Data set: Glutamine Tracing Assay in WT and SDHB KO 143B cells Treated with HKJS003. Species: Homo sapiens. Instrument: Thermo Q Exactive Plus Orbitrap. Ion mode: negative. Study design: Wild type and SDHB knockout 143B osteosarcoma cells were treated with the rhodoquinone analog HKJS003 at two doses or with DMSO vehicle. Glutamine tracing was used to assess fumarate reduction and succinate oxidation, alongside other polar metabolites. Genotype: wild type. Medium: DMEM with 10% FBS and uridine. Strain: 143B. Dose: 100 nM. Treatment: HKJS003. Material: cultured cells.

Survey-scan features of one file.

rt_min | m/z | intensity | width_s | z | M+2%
9.85 | 92.024 | 1.0e6 | 13 | - | -
9.85 | 82.029 | 1.0e6 | 7 | - | -
9.85 | 136.051 | 9.5e5 | 13 | - | -
9.85 | 98.023 | 7.7e5 | 165 | - | -
9.85 | 107.024 | 7.6e5 | 6 | - | -
9.85 | 159.067 | 7.2e5 | 13 | - | -
9.85 | 124.051 | 6.8e5 | 7 | - | -
9.85 | 175.062 | 6.4e5 | 13 | - | -
9.85 | 108.019 | 6.3e5 | 6 | - | -
9.85 | 95.024 | 6.3e5 | 7 | - | -
9.85 | 107.043 | 5.9e5 | 13 | - | -
9.85 | 80.964 | 5.5e5 | 22 | - | -
9.85 | 149.046 | 4.6e5 | 13 | - | -
9.88 | 128.034 | 1.3e6 | 23 | - | -
9.92 | 505.989 | 3.2e6 | 14 | 1 | 12
9.93 | 527.958 | 6.3e5 | 13 | 1 | 28
9.95 | 157.123 | 3.1e6 | 14 | - | -
9.95 | 565.048 | 1.4e7 | 12 | 1 | 5
10.00 | 402.995 | 7.1e5 | 13 | - | -
10.04 | 78.958 | 3.9e6 | 12 | - | -
10.12 | 80.964 | 6.0e5 | 6 | - | -
10.12 | 184.985 | 5.0e5 | 26 | - | -
10.15 | 274.873 | 6.7e5 | 45 | - | -
10.17 | 128.034 | 1.2e6 | 31 | - | -
10.21 | 358.948 | 9.1e5 | 11 | 1 | 5
10.22 | 259.023 | 5.7e6 | 12 | 1 | 2
10.22 | 357.000 | 6.0e5 | 12 | 1 | 2
10.26 | 78.958 | 2.3e6 | 6 | - | -
10.26 | 303.084 | 1.2e6 | 10 | 1 | 3
10.26 | 121.028 | 5.1e5 | 43 | - | -
10.36 | 136.051 | 5.5e5 | 22 | - | -
10.41 | 106.040 | 6.5e6 | 12 | - | -
10.43 | 131.035 | 1.3e6 | 7 | 1 | 20
10.43 | 136.051 | 7.8e5 | 9 | - | -
10.43 | 90.008 | 5.1e5 | 9 | - | -
10.63 | 272.884 | 6.7e5 | 35 | - | -
10.70 | 128.034 | 1.1e6 | 26 | - | -
10.80 | 616.162 | 6.6e5 | 10 | - | -
10.80 | 617.160 | 6.2e5 | 10 | 1 | 12
10.80 | 622.176 | 5.6e5 | 10 | 1 | 15
10.82 | 136.051 | 4.8e5 | 12 | - | -
10.83 | 247.057 | 4.7e5 | 12 | 1 | -
10.89 | 96.959 | 8.3e6 | 10 | - | -
10.89 | 196.885 | 7.0e5 | 10 | - | -
10.89 | 91.029 | 5.2e5 | 6 | - | -
10.92 | 194.927 | 1.1e6 | 7 | - | -
10.94 | 482.962 | 1.8e6 | 15 | 1 | -
11.02 | 178.025 | 7.8e5 | 12 | - | -
11.02 | 173.008 | 5.7e5 | 12 | 1 | 13
11.02 | 133.032 | 5.5e5 | 12 | - | -
11.02 | 91.029 | 5.0e5 | 9 | - | -
11.04 | 195.033 | 2.9e6 | 25 | - | -
11.04 | 111.008 | 6.0e5 | 22 | - | -
11.04 | 115.021 | 4.7e5 | 19 | - | -
11.06 | 191.019 | 5.1e6 | 28 | 1 | 13
11.06 | 157.123 | 3.2e6 | 74 | - | -
11.06 | 196.036 | 3.0e6 | 36 | 1 | -
11.06 | 194.029 | 1.9e6 | 23 | - | -
11.14 | 338.989 | 3.4e6 | 19 | 1 | 3
11.14 | 128.034 | 1.0e6 | 22 | - | -
11.21 | 106.040 | 8.3e6 | 10 | 1 | -
11.23 | 107.035 | 3.8e6 | 12 | - | -
11.23 | 132.056 | 1.9e6 | 13 | - | -
11.23 | 145.051 | 1.7e6 | 19 | 1 | 4
11.23 | 131.035 | 1.2e6 | 19 | 1 | -
11.23 | 122.035 | 1.0e6 | 19 | - | -
11.23 | 91.029 | 9.3e5 | 17 | - | -
11.23 | 148.051 | 9.2e5 | 12 | - | -
11.23 | 157.051 | 8.6e5 | 16 | - | -
11.23 | 118.040 | 7.7e5 | 20 | - | -
11.23 | 171.067 | 7.4e5 | 16 | 1 | -
11.23 | 159.067 | 7.2e5 | 19 | 1 | -
11.23 | 136.051 | 7.1e5 | 16 | 1 | -
11.23 | 130.040 | 6.7e5 | 19 | - | -
11.23 | 186.078 | 5.2e5 | 20 | - | -
11.23 | 150.066 | 5.2e5 | 20 | - | -
11.23 | 107.024 | 5.2e5 | 20 | - | -
11.23 | 175.062 | 5.1e5 | 20 | - | -
11.33 | 107.035 | 3.6e6 | 7 | - | -
11.33 | 78.958 | 8.6e5 | 7 | - | -
11.52 | 78.958 | 7.9e5 | 87 | - | -
11.67 | 106.040 | 7.7e6 | 12 | - | -
11.67 | 136.051 | 6.8e5 | 9 | - | -
11.79 | 136.051 | 8.4e5 | 10 | - | -
11.96 | 106.040 | 8.6e6 | 10 | - | -
11.96 | 122.035 | 1.0e6 | 22 | 1 | -
11.96 | 92.024 | 8.1e5 | 51 | - | -
12.18 | 272.884 | 7.0e5 | 100 | - | -
12.35 | 136.051 | 9.5e5 | 7 | - | -
12.37 | 106.040 | 8.5e6 | 14 | - | -
12.42 | 157.123 | 3.4e6 | 75 | - | -
12.42 | 145.097 | 1.6e6 | 20 | - | -
12.51 | 320.063 | 2.6e6 | 10 | 1 | 2
12.51 | 302.052 | 1.2e6 | 10 | 1 | 2
12.59 | 106.040 | 9.4e6 | 7 | - | -
12.59 | 131.035 | 1.5e6 | 36 | - | -
12.59 | 122.035 | 1.2e6 | 25 | - | -
12.59 | 157.051 | 9.3e5 | 40 | - | -
12.73 | 122.035 | 1.4e6 | 13 | - | -
12.73 | 148.051 | 1.3e6 | 27 | 1 | -
12.73 | 136.051 | 9.7e5 | 16 | - | -
12.73 | 153.066 | 8.4e5 | 24 | 1 | -
12.73 | 159.067 | 8.2e5 | 27 | - | -
12.73 | 108.019 | 6.1e5 | 29 | - | -
12.73 | 93.008 | 4.9e5 | 36 | - | -
12.87 | 106.040 | 7.4e6 | 13 | - | -
12.95 | 173.104 | 2.8e6 | 17 | 1 | -
12.95 | 136.051 | 7.8e5 | 6 | - | -
12.97 | 131.081 | 5.0e5 | 22 | - | -
13.04 | 136.051 | 4.6e5 | 6 | - | -
13.12 | 106.040 | 4.6e6 | 6 | - | -
13.12 | 136.051 | 4.8e5 | 4 | - | -
13.16 | 116.927 | 5.4e6 | 382 | - | -
13.21 | 106.040 | 7.5e6 | 6 | - | -
13.21 | 122.035 | 9.9e5 | 17 | 1 | -
13.24 | 136.051 | 6.5e5 | 10 | 1 | -
13.33 | 157.123 | 3.2e6 | 10 | - | -
13.53 | 106.040 | 8.3e6 | 7 | - | -
13.53 | 136.051 | 9.2e5 | 7 | - | -
13.62 | 106.040 | 9.3e6 | 9 | - | -
13.62 | 136.051 | 1.0e6 | 9 | 1 | -
13.72 | 122.035 | 1.3e6 | 32 | - | -
13.94 | 106.040 | 7.5e6 | 16 | - | -
14.23 | 136.051 | 5.7e5 | 6 | - | -
14.32 | 106.040 | 6.3e6 | 10 | - | -
14.35 | 136.051 | 8.2e5 | 16 | - | -
14.66 | 106.040 | 9.8e6 | 7 | - | -
14.74 | 136.051 | 1.2e6 | 10 | - | -
14.86 | 136.051 | 8.0e5 | 6 | - | -
14.98 | 106.040 | 8.3e6 | 13 | - | -
14.98 | 136.051 | 9.6e5 | 6 | - | -
15.05 | 136.051 | 6.5e5 | 4 | - | -
15.07 | 106.040 | 5.9e6 | 10 | - | -
15.19 | 136.051 | 8.3e5 | 9 | - | -
15.24 | 157.123 | 3.9e6 | 118 | - | -
15.32 | 106.040 | 1.6e7 | 10 | - | -
15.32 | 132.056 | 3.3e6 | 25 | - | -
15.32 | 145.051 | 3.2e6 | 12 | - | -
15.32 | 122.035 | 2.6e6 | 16 | 1 | -
15.32 | 131.035 | 2.3e6 | 12 | 1 | -
15.32 | 136.051 | 1.9e6 | 6 | 1 | -
15.32 | 118.040 | 1.4e6 | 25 | - | -
15.32 | 157.051 | 1.3e6 | 12 | 1 | -
15.32 | 108.019 | 1.1e6 | 13 | - | -
15.32 | 90.009 | 9.2e5 | 20 | - | -
15.32 | 161.046 | 7.1e5 | 16 | - | -
15.32 | 146.035 | 7.0e5 | 12 | - | -
15.32 | 202.073 | 6.7e5 | 20 | - | -
15.32 | 172.062 | 6.6e5 | 12 | - | -
15.32 | 173.046 | 6.6e5 | 12 | - | -
15.32 | 177.077 | 6.2e5 | 12 | - | -
15.32 | 94.003 | 5.2e5 | 10 | - | -
15.39 | 157.123 | 3.8e6 | 19 | - | -
15.41 | 106.040 | 8.4e6 | 10 | - | -
15.53 | 136.051 | 9.6e5 | 10 | - | -
15.82 | 106.040 | 9.4e6 | 6 | - | -
15.87 | 122.035 | 1.5e6 | 19 | - | -
15.87 | 136.051 | 1.2e6 | 15 | - | -
15.99 | 106.040 | 8.8e6 | 9 | - | -
16.02 | 122.035 | 1.3e6 | 10 | - | -
16.04 | 136.051 | 1.1e6 | 12 | - | -
16.21 | 122.035 | 2.3e6 | 10 | - | -
16.21 | 136.051 | 1.5e6 | 6 | - | -
16.28 | 157.123 | 3.6e6 | 45 | - | -
16.31 | 136.051 | 1.5e6 | 7 | - | -
16.43 | 136.051 | 1.2e6 | 4 | - | -
